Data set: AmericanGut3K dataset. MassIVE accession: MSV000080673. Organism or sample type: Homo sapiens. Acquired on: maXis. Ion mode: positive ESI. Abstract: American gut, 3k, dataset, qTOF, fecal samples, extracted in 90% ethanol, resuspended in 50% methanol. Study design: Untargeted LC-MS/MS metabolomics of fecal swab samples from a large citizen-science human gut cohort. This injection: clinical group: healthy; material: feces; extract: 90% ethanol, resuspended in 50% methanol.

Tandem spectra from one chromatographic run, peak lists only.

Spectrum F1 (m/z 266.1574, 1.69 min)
# very strong (over 50%)
165.1022 266.1606
# strong (20 to 50%)
107.0078 118.9205 123.0557 127.0333 141.0618 143.1052 152.0695 154.9416 166.0879 167.9855 179.0948 205.1057 213.0379 217.0553 222.1212 250.1450

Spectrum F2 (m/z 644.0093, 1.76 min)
# very strong (over 50%)
644.0081
# medium (5 to 20%)
247.9322 311.9202 315.1592 367.9712 436.0405 466.6796 487.4576 508.9885 513.9684 533.1091 542.6053 585.5040 599.1568 599.6670 601.4385 641.0521 641.4907

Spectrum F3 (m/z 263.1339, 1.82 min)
# very strong (over 50%)
261.1303
# strong (20 to 50%)
263.1357
# medium (5 to 20%)
246.1166
# weak (up to 5%)
123.0267 181.0859 202.8856 217.0609 222.0212 241.0143

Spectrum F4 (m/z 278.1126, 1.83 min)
# very strong (over 50%)
276.1137
# strong (20 to 50%)
114.0575
# medium (5 to 20%)
131.0304 145.0295 160.0092 162.0448 169.9343 172.9204 174.9799 175.1477 178.9975 179.0788 185.0881 227.0975 232.1021 236.9401 240.1094 276.0745

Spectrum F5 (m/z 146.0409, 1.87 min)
# very strong (over 50%)
133.0322 146.0404
# strong (20 to 50%)
104.0360 126.0452
# medium (5 to 20%)
115.0551 117.0373 137.0078

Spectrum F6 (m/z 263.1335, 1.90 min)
# very strong (over 50%)
261.1292 263.1363
# weak (up to 5%)
90.0930 111.0761 112.1095 120.0768 140.1113 160.8042 163.0501 165.0640 172.0948 172.9461 175.0509 177.0401 186.0810 236.9670 259.1157 260.8250

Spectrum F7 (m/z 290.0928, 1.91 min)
# very strong (over 50%)
231.0806 290.0927
# medium (5 to 20%)
123.0768 133.0208 136.0723 140.0152 159.0939 165.0667 178.9877 186.0523 198.0510 207.0624 218.9004 237.1854 243.0804 255.0769 256.0266 288.1234

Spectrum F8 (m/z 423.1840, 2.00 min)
# very strong (over 50%)
423.1861
# medium (5 to 20%)
140.9851 166.0924 171.0792 212.0615 229.0782 245.0227 268.9779 275.1626 282.0966 289.1299 327.0819 340.1059 349.0590 370.1150 383.8723 405.1597 421.1551

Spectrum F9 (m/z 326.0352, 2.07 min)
# very strong (over 50%)
279.9944 326.0334
# strong (20 to 50%)
125.0712 188.0182 244.0876 308.0289
# medium (5 to 20%)
133.0497 167.0732 186.0958 204.0341 208.0892 219.1023 225.1315 236.1207 246.0447 268.0111 295.0217 318.1292

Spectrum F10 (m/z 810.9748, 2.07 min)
# very strong (over 50%)
170.0809 188.0915 608.2300
# strong (20 to 50%)
138.0535 168.0650 218.0603 421.1424
# medium (5 to 20%)
126.0618 128.0736 146.0820 200.0502 236.0757 282.1084 369.1326 405.1551 609.2422 701.1832 748.9465

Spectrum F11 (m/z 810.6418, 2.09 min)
# very strong (over 50%)
188.0902
# strong (20 to 50%)
126.0560 138.0535 170.0807 218.0662 608.2289
# medium (5 to 20%)
128.0690 129.0744 146.0818 168.0649 186.0767 189.0908 204.0872 405.1639 421.1443 735.9572
# weak (up to 5%)
206.1027 391.1649

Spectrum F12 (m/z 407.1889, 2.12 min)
# very strong (over 50%)
407.1876
# medium (5 to 20%)
127.0696 147.0665 198.0496 233.0119 247.8754 253.0578 261.3286 291.0521 314.9662 332.7732 346.1531 363.2283 390.1398 405.1752 405.2506
# weak (up to 5%)
133.0889 168.9273
